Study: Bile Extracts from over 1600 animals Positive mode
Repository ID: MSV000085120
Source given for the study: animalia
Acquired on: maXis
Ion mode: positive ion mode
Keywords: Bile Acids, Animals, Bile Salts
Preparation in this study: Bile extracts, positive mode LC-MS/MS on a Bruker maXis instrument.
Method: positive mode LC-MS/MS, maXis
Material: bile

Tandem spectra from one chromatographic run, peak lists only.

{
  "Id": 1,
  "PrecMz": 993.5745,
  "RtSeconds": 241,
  "peak_list": {"319.243": 0.07, "335.236": 0.08, "337.251": 0.18, "412.284": 1.00, "413.287": 0.22, "430.294": 0.56, "431.294": 0.12, "442.250": 0.10, "444.274": 0.12, "446.277": 0.09, "448.307": 0.10, "460.254": 0.10, "462.288": 0.14, "466.309": 0.15, "478.272": 0.16, "488.298": 0.08, "496.267": 0.20, "514.284": 0.11}
}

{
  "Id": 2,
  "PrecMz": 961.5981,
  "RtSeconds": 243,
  "peak_list": {"333.219": 0.27, "335.235": 0.39, "408.251": 0.36, "410.267": 0.80, "411.271": 0.20, "426.262": 0.92, "427.265": 0.28, "428.277": 0.87, "429.281": 0.23, "444.272": 0.65, "445.276": 0.20, "446.288": 1.00, "447.291": 0.28, "462.283": 0.67, "463.286": 0.20, "464.297": 0.39, "480.293": 0.30, "482.308": 0.55}
}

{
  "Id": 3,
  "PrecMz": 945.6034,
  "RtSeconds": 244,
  "peak_list": {"333.219": 0.12, "335.236": 0.17, "337.252": 0.19, "408.252": 0.13, "410.266": 0.29, "412.283": 1.00, "413.287": 0.27, "426.262": 0.30, "428.277": 0.28, "430.293": 0.79, "431.299": 0.20, "444.272": 0.36, "445.274": 0.13, "446.287": 0.31, "448.304": 0.12, "462.282": 0.23, "466.314": 0.22, "480.292": 0.24}
}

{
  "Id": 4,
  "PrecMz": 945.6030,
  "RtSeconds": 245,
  "peak_list": {"335.234": 0.15, "351.231": 0.22, "369.241": 0.21, "387.252": 0.15, "410.268": 0.43, "412.281": 0.44, "413.288": 0.12, "426.264": 0.11, "428.278": 0.59, "429.281": 0.16, "430.295": 0.45, "444.273": 0.28, "446.289": 0.45, "462.284": 0.35, "464.299": 0.42, "480.295": 1.00, "481.297": 0.24, "482.310": 0.23}
}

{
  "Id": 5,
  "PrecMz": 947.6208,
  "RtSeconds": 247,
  "peak_list": {"335.231": 0.20, "337.251": 0.30, "410.272": 0.38, "411.276": 0.12, "412.281": 0.27, "428.283": 0.61, "429.282": 0.16, "430.290": 0.40, "431.306": 0.12, "444.276": 0.14, "446.288": 0.54, "462.266": 1.00, "463.267": 0.35, "464.260": 0.13, "464.301": 0.27, "480.277": 0.29, "481.280": 0.12, "482.308": 0.13}
}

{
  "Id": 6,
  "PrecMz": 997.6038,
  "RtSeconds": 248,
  "peak_list": {"335.235": 0.14, "337.251": 0.16, "410.267": 0.27, "411.270": 0.08, "428.277": 0.47, "429.283": 0.14, "446.289": 0.47, "447.292": 0.13, "462.266": 1.00, "463.270": 0.32, "464.297": 0.31, "465.301": 0.09, "480.277": 0.41, "481.281": 0.12, "482.308": 0.19, "498.286": 0.22, "499.290": 0.06, "516.300": 0.09}
}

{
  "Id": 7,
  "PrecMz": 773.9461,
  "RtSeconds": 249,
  "peak_list": {"319.240": 0.04, "337.251": 0.17, "338.254": 0.04, "462.266": 1.00, "463.268": 0.28, "464.268": 0.09, "465.269": 0.02, "480.277": 0.43, "481.280": 0.13, "482.280": 0.04, "498.287": 0.26, "499.290": 0.07, "500.288": 0.03, "516.297": 0.08, "517.303": 0.03}
}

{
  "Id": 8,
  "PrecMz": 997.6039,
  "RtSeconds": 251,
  "peak_list": {"335.235": 0.63, "336.239": 0.16, "410.267": 1.00, "411.271": 0.31, "428.278": 0.66, "429.282": 0.18, "444.274": 0.11, "446.289": 0.63, "447.294": 0.17, "462.266": 0.45, "463.271": 0.12, "464.298": 0.48, "465.302": 0.15, "480.287": 0.37, "481.290": 0.11, "482.310": 0.97, "483.314": 0.27, "498.287": 0.11}
}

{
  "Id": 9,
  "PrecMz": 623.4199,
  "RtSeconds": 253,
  "peak_list": {"158.091": 0.04, "175.118": 0.17, "215.113": 0.02, "337.251": 0.05, "393.970": 0.04, "394.272": 0.03, "413.976": 0.03, "415.974": 0.03, "455.987": 0.03, "475.993": 0.05, "477.989": 0.07, "540.006": 0.20, "541.012": 0.02, "551.359": 0.03, "558.017": 0.06, "604.407": 0.08, "605.412": 0.03, "623.419": 1.00}
}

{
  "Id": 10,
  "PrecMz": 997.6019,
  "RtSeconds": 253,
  "peak_list": {"335.237": 0.07, "337.251": 0.15, "410.269": 0.13, "428.278": 0.72, "429.281": 0.22, "446.288": 0.33, "447.292": 0.10, "462.266": 1.00, "463.270": 0.30, "464.295": 0.27, "465.299": 0.08, "480.278": 0.39, "481.281": 0.13, "482.308": 0.25, "483.312": 0.06, "498.286": 0.24, "499.292": 0.07, "516.299": 0.09}
}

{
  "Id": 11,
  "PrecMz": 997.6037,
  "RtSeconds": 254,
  "peak_list": {"335.238": 0.10, "337.252": 0.17, "410.268": 0.23, "428.279": 0.98, "429.282": 0.30, "446.288": 0.43, "447.291": 0.13, "462.266": 1.00, "463.269": 0.30, "464.298": 0.39, "465.302": 0.10, "480.278": 0.41, "481.280": 0.12, "482.309": 0.26, "483.311": 0.08, "498.288": 0.23, "499.293": 0.07, "516.298": 0.10}
}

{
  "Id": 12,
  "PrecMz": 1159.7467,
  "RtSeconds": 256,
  "peak_list": {"428.278": 0.04, "446.289": 0.26, "447.293": 0.08, "464.300": 1.00, "465.303": 0.29, "466.307": 0.05, "927.596": 0.56, "928.598": 0.32, "929.602": 0.11, "930.604": 0.03}
}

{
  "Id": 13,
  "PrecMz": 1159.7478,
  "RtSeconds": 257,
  "peak_list": {"428.279": 0.04, "446.289": 0.23, "447.293": 0.07, "464.299": 1.00, "465.303": 0.29, "466.306": 0.05, "927.595": 0.35, "928.599": 0.21, "929.603": 0.08, "930.611": 0.02}
}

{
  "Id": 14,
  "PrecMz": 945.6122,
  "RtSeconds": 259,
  "peak_list": {"335.236": 0.28, "336.242": 0.09, "353.244": 0.09, "410.267": 0.37, "411.272": 0.12, "412.278": 0.06, "428.278": 0.86, "429.280": 0.27, "430.287": 0.07, "444.273": 0.06, "446.289": 1.00, "447.294": 0.34, "462.281": 0.08, "464.299": 0.78, "465.303": 0.25, "482.311": 0.24, "483.311": 0.09, "486.282": 0.20}
}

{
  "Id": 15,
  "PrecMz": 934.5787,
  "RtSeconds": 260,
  "peak_list": {"271.206": 0.06, "335.235": 0.04, "412.283": 0.06, "414.297": 0.06, "428.280": 0.08, "429.284": 0.05, "430.289": 0.05, "431.302": 0.04, "446.287": 0.10, "447.298": 0.04, "448.299": 0.04, "464.299": 0.05, "628.359": 0.04, "898.563": 0.13, "899.563": 0.08, "916.569": 0.20, "917.575": 0.13, "934.580": 1.00}
}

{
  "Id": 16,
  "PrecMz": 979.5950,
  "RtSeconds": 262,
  "peak_list": {"335.235": 0.15, "337.250": 0.17, "410.268": 0.24, "411.271": 0.07, "412.281": 0.09, "428.279": 0.35, "429.279": 0.10, "430.293": 0.09, "446.289": 0.60, "447.295": 0.17, "462.266": 1.00, "463.271": 0.33, "464.299": 0.41, "465.301": 0.15, "480.277": 0.33, "481.278": 0.12, "482.304": 0.10, "498.288": 0.21}
}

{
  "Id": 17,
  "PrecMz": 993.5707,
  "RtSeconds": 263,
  "peak_list": {"335.236": 0.35, "353.246": 0.10, "410.268": 0.53, "411.268": 0.12, "412.285": 0.11, "414.295": 0.21, "428.279": 0.78, "429.281": 0.19, "430.287": 0.09, "446.287": 1.00, "447.296": 0.23, "462.267": 0.27, "464.297": 0.53, "465.303": 0.12, "480.282": 0.13, "482.310": 0.28, "486.285": 0.11, "509.353": 0.11}
}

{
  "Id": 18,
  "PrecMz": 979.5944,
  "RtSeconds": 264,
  "peak_list": {"335.237": 0.31, "337.249": 0.31, "410.267": 0.58, "412.283": 0.29, "428.279": 0.89, "429.283": 0.36, "442.295": 0.61, "446.290": 0.88, "447.291": 0.24, "460.307": 0.54, "462.264": 1.00, "463.272": 0.29, "464.297": 0.51, "478.315": 0.46, "480.279": 0.45, "482.308": 0.26, "496.325": 0.73, "497.329": 0.27}
}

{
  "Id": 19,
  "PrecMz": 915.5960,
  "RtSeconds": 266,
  "peak_list": {"323.236": 0.09, "335.235": 0.27, "336.238": 0.08, "353.246": 0.10, "398.267": 0.32, "399.271": 0.08, "410.267": 0.35, "411.270": 0.11, "412.281": 0.11, "416.277": 0.25, "428.277": 1.00, "429.281": 0.32, "430.292": 0.20, "446.288": 0.42, "447.292": 0.13, "452.300": 0.08, "464.299": 0.22, "465.304": 0.07}
}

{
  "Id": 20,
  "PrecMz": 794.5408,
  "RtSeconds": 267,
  "peak_list": {"158.080": 0.10, "317.226": 0.06, "335.235": 0.34, "336.239": 0.08, "337.250": 0.10, "353.246": 0.11, "410.267": 0.35, "411.270": 0.12, "412.283": 0.26, "413.284": 0.07, "428.278": 1.00, "429.282": 0.30, "430.293": 0.43, "431.294": 0.08, "446.289": 0.22, "447.292": 0.07, "448.304": 0.08, "464.297": 0.10}
}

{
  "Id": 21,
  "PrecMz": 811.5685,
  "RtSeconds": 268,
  "peak_list": {"335.237": 0.28, "336.240": 0.07, "353.247": 0.07, "410.268": 0.39, "411.274": 0.08, "412.282": 0.09, "428.279": 1.00, "429.284": 0.31, "430.286": 0.16, "444.275": 0.06, "446.290": 0.50, "447.291": 0.13, "448.299": 0.07, "462.275": 0.05, "464.300": 0.36, "465.306": 0.12, "466.310": 0.05, "486.283": 0.11}
}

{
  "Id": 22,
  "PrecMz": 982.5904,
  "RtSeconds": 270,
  "peak_list": {"317.227": 0.03, "328.188": 0.05, "335.235": 0.43, "336.239": 0.12, "337.247": 0.03, "353.247": 0.07, "410.267": 0.59, "411.271": 0.18, "412.275": 0.05, "428.278": 1.00, "429.281": 0.27, "430.288": 0.07, "446.288": 0.48, "447.292": 0.13, "462.265": 0.06, "464.298": 0.72, "465.302": 0.21, "466.307": 0.05}
}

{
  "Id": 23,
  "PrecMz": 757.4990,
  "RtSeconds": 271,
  "peak_list": {"121.064": 0.06, "135.079": 0.02, "149.096": 0.03, "184.073": 0.04, "191.142": 0.15, "208.169": 0.15, "276.194": 0.05, "294.205": 1.00, "295.161": 0.02, "295.207": 0.16, "335.236": 0.03, "410.270": 0.02, "428.279": 0.03, "464.300": 0.02}
}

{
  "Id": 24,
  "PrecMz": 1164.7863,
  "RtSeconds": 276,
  "peak_list": {"412.282": 0.15, "413.287": 0.05, "430.293": 0.30, "431.297": 0.10, "448.302": 0.28, "449.307": 0.10, "466.314": 1.00, "467.318": 0.30, "468.320": 0.06, "931.625": 0.49, "932.628": 0.28, "933.631": 0.10, "934.636": 0.03}
}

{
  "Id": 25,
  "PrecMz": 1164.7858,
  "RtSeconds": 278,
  "peak_list": {"412.283": 0.15, "413.285": 0.04, "430.293": 0.31, "431.295": 0.08, "448.303": 0.26, "449.306": 0.08, "466.313": 1.00, "467.318": 0.29, "468.320": 0.06, "931.623": 0.46, "932.627": 0.27, "933.631": 0.10, "934.642": 0.02}
}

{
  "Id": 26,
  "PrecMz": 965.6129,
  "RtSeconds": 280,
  "peak_list": {"337.250": 0.21, "338.253": 0.05, "412.281": 1.00, "413.287": 0.25, "430.292": 0.63, "431.293": 0.21, "448.304": 0.28, "449.302": 0.05, "464.279": 0.52, "465.285": 0.18, "466.312": 0.30, "467.311": 0.10, "480.336": 0.08, "482.292": 0.13, "483.295": 0.05, "500.304": 0.09, "502.310": 0.04, "504.269": 0.05}
}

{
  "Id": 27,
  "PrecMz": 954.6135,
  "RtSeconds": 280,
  "peak_list": {"337.250": 0.02, "338.256": 0.02, "412.281": 0.12, "413.286": 0.15, "414.288": 0.07, "430.293": 0.11, "431.296": 0.12, "432.298": 0.08, "448.303": 0.05, "449.306": 0.07, "450.311": 0.04, "466.315": 0.09, "467.316": 0.13, "468.321": 0.08, "469.322": 0.02, "488.296": 1.00, "489.301": 0.29, "490.304": 0.05}
}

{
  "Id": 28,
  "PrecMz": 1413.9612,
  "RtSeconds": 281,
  "peak_list": {"412.284": 0.08, "430.294": 0.18, "448.305": 0.21, "449.309": 0.07, "466.315": 1.00, "467.319": 0.28, "468.322": 0.05, "480.331": 0.08, "483.342": 0.16, "488.296": 0.12, "931.627": 0.53, "932.631": 0.32, "933.636": 0.10, "948.651": 0.09, "949.656": 0.06, "953.612": 0.07, "965.614": 0.05, "969.580": 0.05}
}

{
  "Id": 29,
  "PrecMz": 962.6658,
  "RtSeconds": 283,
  "peak_list": {"337.251": 0.20, "412.283": 0.41, "413.287": 0.11, "426.298": 0.81, "427.302": 0.27, "430.293": 0.36, "431.296": 0.11, "444.309": 0.68, "445.312": 0.21, "448.304": 0.20, "462.319": 0.68, "463.322": 0.20, "464.283": 0.09, "466.315": 0.42, "467.317": 0.12, "480.330": 1.00, "481.333": 0.29, "502.312": 0.06}
}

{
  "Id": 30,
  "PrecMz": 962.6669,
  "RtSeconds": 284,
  "peak_list": {"337.252": 0.22, "412.283": 1.00, "413.285": 0.24, "426.300": 0.31, "427.302": 0.10, "428.281": 0.10, "430.293": 0.72, "431.296": 0.19, "444.309": 0.27, "448.303": 0.29, "462.321": 0.28, "464.281": 0.65, "465.285": 0.14, "466.315": 0.43, "467.320": 0.10, "480.331": 0.39, "481.332": 0.12, "482.292": 0.10}
}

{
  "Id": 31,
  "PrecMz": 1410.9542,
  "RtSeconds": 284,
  "peak_list": {"412.283": 0.10, "428.277": 0.05, "430.294": 0.21, "431.299": 0.06, "448.304": 0.23, "449.308": 0.06, "462.320": 0.11, "466.315": 1.00, "467.318": 0.24, "480.331": 0.28, "481.334": 0.09, "483.344": 0.08, "931.626": 0.42, "932.630": 0.21, "945.641": 0.08, "946.643": 0.05, "948.653": 0.06, "965.616": 0.08}
}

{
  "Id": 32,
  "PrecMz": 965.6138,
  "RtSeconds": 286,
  "peak_list": {"319.242": 0.04, "337.252": 0.19, "338.256": 0.06, "339.264": 0.04, "412.283": 1.00, "413.287": 0.30, "414.288": 0.05, "430.293": 0.66, "431.297": 0.20, "448.305": 0.23, "449.307": 0.06, "464.282": 0.71, "465.285": 0.22, "466.312": 0.25, "467.317": 0.07, "482.290": 0.11, "483.291": 0.04, "500.303": 0.11}
}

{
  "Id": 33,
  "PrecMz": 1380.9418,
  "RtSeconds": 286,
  "peak_list": {"412.284": 0.16, "413.286": 0.04, "414.297": 0.04, "430.294": 0.30, "431.298": 0.09, "432.308": 0.12, "433.313": 0.03, "448.304": 0.31, "449.308": 0.09, "466.315": 1.00, "467.318": 0.30, "468.321": 0.05, "915.629": 0.02, "931.627": 0.24, "932.631": 0.15, "933.632": 0.05}
}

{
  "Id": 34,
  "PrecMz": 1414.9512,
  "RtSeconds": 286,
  "peak_list": {"430.295": 0.12, "448.305": 0.17, "466.315": 1.00, "467.318": 0.29, "468.323": 0.06, "483.342": 0.21, "484.346": 0.06, "488.298": 0.12, "931.627": 0.97, "932.630": 0.63, "933.631": 0.21, "948.654": 0.30, "949.655": 0.18, "950.651": 0.06, "953.610": 0.19, "954.613": 0.08, "965.615": 0.18, "966.618": 0.13}
}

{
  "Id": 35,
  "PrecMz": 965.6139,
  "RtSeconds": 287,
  "peak_list": {"337.251": 0.20, "338.255": 0.06, "412.283": 1.00, "413.287": 0.32, "426.300": 0.12, "430.294": 0.71, "431.297": 0.21, "444.310": 0.13, "448.305": 0.31, "449.309": 0.09, "462.320": 0.07, "464.282": 0.59, "465.284": 0.20, "466.315": 0.38, "467.316": 0.13, "480.331": 0.11, "482.292": 0.11, "500.300": 0.12}
}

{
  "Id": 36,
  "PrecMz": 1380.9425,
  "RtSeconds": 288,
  "peak_list": {"412.284": 0.14, "413.283": 0.04, "430.295": 0.30, "431.297": 0.08, "432.307": 0.03, "448.304": 1.00, "449.308": 0.34, "450.310": 0.07, "466.315": 0.94, "467.318": 0.29, "468.323": 0.06, "913.617": 0.13, "914.620": 0.08, "915.626": 0.03, "931.626": 0.26, "932.630": 0.16, "933.631": 0.05}
}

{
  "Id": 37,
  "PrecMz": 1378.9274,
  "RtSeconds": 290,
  "peak_list": {"412.284": 0.12, "413.288": 0.04, "430.294": 0.26, "431.298": 0.08, "448.304": 1.00, "449.308": 0.29, "450.311": 0.05, "466.315": 0.76, "467.318": 0.22, "468.324": 0.04, "480.329": 0.02, "913.616": 0.09, "914.618": 0.06, "931.625": 0.16, "932.631": 0.11, "933.635": 0.03}
}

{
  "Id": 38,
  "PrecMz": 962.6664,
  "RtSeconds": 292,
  "peak_list": {"319.240": 0.05, "337.251": 0.23, "338.254": 0.06, "412.283": 0.39, "413.286": 0.11, "426.298": 1.00, "427.302": 0.32, "430.293": 0.34, "431.297": 0.10, "444.309": 0.65, "445.312": 0.19, "448.304": 0.17, "462.319": 0.29, "463.324": 0.09, "466.315": 0.35, "467.318": 0.11, "480.330": 0.77, "481.333": 0.22}
}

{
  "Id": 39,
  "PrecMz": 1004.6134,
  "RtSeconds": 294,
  "peak_list": {"319.242": 0.05, "337.251": 0.23, "338.254": 0.06, "412.283": 1.00, "413.285": 0.29, "414.291": 0.05, "430.294": 0.56, "431.298": 0.17, "432.301": 0.02, "448.303": 0.19, "449.305": 0.05, "466.315": 0.19, "467.317": 0.05, "468.315": 0.03, "486.323": 0.04, "504.329": 0.03, "522.341": 0.05}
}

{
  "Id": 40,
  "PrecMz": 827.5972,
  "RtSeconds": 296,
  "peak_list": {"227.145": 0.04, "319.239": 0.05, "337.249": 0.22, "338.252": 0.06, "412.283": 1.00, "413.285": 0.30, "414.289": 0.05, "426.297": 0.07, "427.300": 0.03, "430.294": 0.68, "431.299": 0.18, "432.299": 0.04, "444.310": 0.03, "448.304": 0.25, "449.307": 0.07, "466.315": 0.37, "467.319": 0.13, "488.300": 0.08}
}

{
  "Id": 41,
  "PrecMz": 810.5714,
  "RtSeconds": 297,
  "peak_list": {"158.081": 0.04, "213.162": 0.02, "227.145": 0.04, "295.212": 0.02, "319.238": 0.08, "337.252": 0.31, "338.253": 0.09, "355.263": 0.03, "367.239": 0.02, "412.283": 1.00, "413.285": 0.31, "414.289": 0.07, "430.292": 0.41, "431.295": 0.12, "448.302": 0.10, "449.302": 0.03, "466.313": 0.06, "488.292": 0.02}
}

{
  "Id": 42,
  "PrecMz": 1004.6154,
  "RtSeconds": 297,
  "peak_list": {"227.143": 0.03, "319.241": 0.05, "337.251": 0.23, "338.255": 0.08, "412.283": 1.00, "413.286": 0.26, "414.284": 0.05, "430.293": 0.55, "431.298": 0.17, "448.303": 0.15, "449.305": 0.06, "466.317": 0.16, "467.319": 0.05, "468.311": 0.04, "486.324": 0.04, "522.342": 0.04, "561.382": 0.03, "579.399": 0.06}
}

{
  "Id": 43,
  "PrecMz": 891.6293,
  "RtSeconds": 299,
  "peak_list": {"319.239": 0.03, "337.251": 0.15, "338.255": 0.04, "412.283": 0.83, "413.286": 0.23, "414.288": 0.04, "426.299": 0.06, "430.293": 0.85, "431.296": 0.23, "432.299": 0.03, "444.313": 0.02, "448.303": 0.42, "449.307": 0.12, "466.315": 1.00, "467.318": 0.28, "468.322": 0.04, "483.341": 0.05, "488.299": 0.03}
}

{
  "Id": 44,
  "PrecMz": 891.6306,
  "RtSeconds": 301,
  "peak_list": {"319.245": 0.06, "337.254": 0.23, "338.251": 0.07, "412.284": 1.00, "413.290": 0.33, "414.296": 0.17, "430.293": 0.86, "431.299": 0.24, "432.304": 0.11, "444.307": 0.03, "446.288": 0.05, "448.306": 0.41, "449.308": 0.16, "466.251": 0.10, "466.316": 0.84, "467.318": 0.21, "468.321": 0.05, "483.343": 0.04}
}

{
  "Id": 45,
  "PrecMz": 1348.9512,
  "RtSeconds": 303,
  "peak_list": {"414.298": 0.60, "415.302": 0.17, "416.305": 0.03, "432.309": 1.00, "433.312": 0.28, "434.316": 0.04, "450.319": 0.76, "451.323": 0.21, "452.325": 0.03, "899.635": 0.31, "900.637": 0.18, "901.641": 0.06}
}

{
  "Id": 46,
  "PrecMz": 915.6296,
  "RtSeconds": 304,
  "peak_list": {"319.241": 0.05, "337.252": 0.22, "338.255": 0.06, "412.283": 1.00, "413.286": 0.28, "414.298": 0.34, "415.301": 0.08, "430.293": 0.59, "431.298": 0.17, "432.307": 0.13, "433.311": 0.03, "448.303": 0.18, "449.307": 0.05, "450.317": 0.05, "466.315": 0.16, "467.318": 0.05}
}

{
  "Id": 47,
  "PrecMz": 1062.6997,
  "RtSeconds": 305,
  "peak_list": {"166.086": 0.32, "223.107": 0.11, "337.251": 0.20, "394.273": 1.00, "395.276": 0.25, "412.283": 0.81, "413.287": 0.23, "430.293": 0.18, "448.304": 0.09, "559.350": 0.35, "560.358": 0.13, "577.363": 0.60, "578.365": 0.25, "579.376": 0.08, "595.372": 0.51, "596.374": 0.17, "613.383": 0.40, "614.387": 0.16}
}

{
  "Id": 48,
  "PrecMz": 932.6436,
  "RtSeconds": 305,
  "peak_list": {"319.242": 0.04, "337.251": 0.20, "338.255": 0.05, "412.283": 1.00, "413.286": 0.30, "414.296": 0.18, "415.300": 0.04, "426.298": 0.04, "430.293": 0.76, "431.298": 0.24, "432.306": 0.08, "448.304": 0.37, "449.309": 0.11, "450.317": 0.08, "466.314": 0.54, "467.320": 0.16, "470.290": 0.04, "488.295": 0.04}
}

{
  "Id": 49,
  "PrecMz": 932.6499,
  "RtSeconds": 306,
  "peak_list": {"337.248": 0.17, "412.284": 0.98, "413.286": 0.28, "414.299": 0.53, "415.303": 0.16, "426.299": 0.12, "430.294": 0.93, "431.297": 0.26, "432.309": 0.23, "433.313": 0.05, "444.307": 0.06, "448.304": 0.50, "449.308": 0.13, "450.320": 0.23, "451.324": 0.06, "466.315": 1.00, "467.320": 0.30, "488.301": 0.05}
}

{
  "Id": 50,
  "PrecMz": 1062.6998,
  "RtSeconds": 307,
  "peak_list": {"166.086": 0.39, "337.254": 0.30, "369.319": 0.20, "394.274": 1.00, "395.278": 0.26, "412.279": 0.82, "413.286": 0.37, "414.298": 0.66, "430.297": 0.16, "448.304": 0.14, "450.320": 0.17, "559.348": 0.19, "560.353": 0.18, "577.369": 0.51, "578.360": 0.22, "595.313": 0.15, "595.364": 0.30, "613.397": 0.23}
}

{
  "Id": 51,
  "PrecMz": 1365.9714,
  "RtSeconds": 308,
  "peak_list": {"414.299": 0.16, "415.302": 0.05, "430.296": 0.03, "432.309": 0.19, "433.314": 0.06, "448.304": 0.03, "450.320": 1.00, "451.323": 0.29, "452.326": 0.04, "466.315": 0.09, "467.321": 0.04, "472.303": 0.05, "899.636": 0.28, "900.639": 0.16, "901.645": 0.05, "915.635": 0.03, "916.637": 0.02}
}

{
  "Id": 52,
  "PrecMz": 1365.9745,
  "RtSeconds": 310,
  "peak_list": {"414.298": 0.14, "415.302": 0.04, "432.310": 0.18, "433.312": 0.05, "450.319": 1.00, "451.323": 0.29, "452.327": 0.04, "466.314": 0.05, "467.336": 0.02, "472.303": 0.05, "899.635": 0.26, "900.638": 0.16, "901.643": 0.05, "915.631": 0.02}
}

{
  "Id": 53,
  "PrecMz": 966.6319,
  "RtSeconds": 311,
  "peak_list": {"339.267": 0.07, "340.273": 0.02, "414.298": 1.00, "415.303": 0.28, "416.306": 0.04, "432.309": 0.23, "433.310": 0.08, "450.319": 0.19, "451.324": 0.06}
}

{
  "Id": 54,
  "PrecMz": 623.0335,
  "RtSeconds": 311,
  "peak_list": {"289.945": 0.07, "290.929": 0.06, "331.953": 0.17, "351.957": 0.08, "352.952": 0.06, "353.958": 0.07, "393.970": 0.21, "413.978": 0.13, "415.973": 0.12, "455.988": 0.20, "457.976": 0.08, "475.993": 0.28, "477.990": 0.40, "478.987": 0.07, "540.002": 1.00, "541.011": 0.12, "558.018": 0.30, "623.031": 0.88}
}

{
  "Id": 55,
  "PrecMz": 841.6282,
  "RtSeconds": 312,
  "peak_list": {"215.180": 0.02, "321.256": 0.04, "339.266": 0.14, "340.269": 0.04, "356.293": 0.43, "357.296": 0.10, "374.301": 0.08, "391.247": 0.04, "392.314": 0.05, "414.298": 1.00, "415.300": 0.30, "416.303": 0.05, "432.307": 0.17, "433.315": 0.05, "450.315": 0.09, "451.321": 0.03}
}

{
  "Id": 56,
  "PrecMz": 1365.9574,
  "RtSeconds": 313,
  "peak_list": {"412.282": 0.07, "414.298": 0.24, "415.302": 0.07, "430.295": 0.15, "431.298": 0.04, "432.308": 0.25, "433.313": 0.08, "448.303": 0.14, "449.309": 0.04, "450.319": 1.00, "451.323": 0.30, "452.327": 0.05, "466.315": 0.49, "467.318": 0.14, "899.636": 0.14, "900.640": 0.07, "915.630": 0.14, "916.637": 0.11}
}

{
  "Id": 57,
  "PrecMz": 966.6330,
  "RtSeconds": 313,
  "peak_list": {"321.256": 0.02, "339.267": 0.06, "414.298": 1.00, "415.302": 0.30, "416.305": 0.04, "432.308": 0.26, "433.312": 0.07, "450.320": 0.20, "451.325": 0.06}
}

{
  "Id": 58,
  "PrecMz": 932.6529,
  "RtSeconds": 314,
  "peak_list": {"337.251": 0.16, "338.256": 0.05, "412.283": 1.00, "413.294": 0.50, "414.298": 0.92, "415.302": 0.26, "430.294": 0.87, "431.305": 0.44, "432.310": 0.42, "433.314": 0.11, "448.304": 0.46, "449.307": 0.15, "450.318": 0.44, "451.322": 0.14, "466.314": 0.91, "467.318": 0.27, "484.360": 0.28, "485.364": 0.08}
}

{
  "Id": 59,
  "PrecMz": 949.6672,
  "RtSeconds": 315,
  "peak_list": {"337.252": 0.10, "412.283": 0.80, "413.295": 0.46, "414.299": 0.26, "415.303": 0.09, "430.293": 0.83, "431.306": 0.49, "432.309": 0.18, "433.313": 0.04, "448.304": 0.43, "449.309": 0.15, "450.319": 0.07, "466.315": 1.00, "467.318": 0.29, "468.319": 0.06, "483.342": 0.04, "484.361": 0.39, "485.366": 0.12}
}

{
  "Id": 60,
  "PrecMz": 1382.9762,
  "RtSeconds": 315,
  "peak_list": {"412.283": 0.10, "414.298": 0.21, "415.302": 0.09, "430.293": 0.21, "431.299": 0.08, "432.310": 0.25, "433.315": 0.09, "448.303": 0.22, "450.320": 1.00, "451.324": 0.35, "466.315": 0.96, "467.318": 0.29, "483.342": 0.11, "484.360": 0.20, "915.633": 0.20, "916.643": 0.24, "917.650": 0.10, "932.644": 0.06}
}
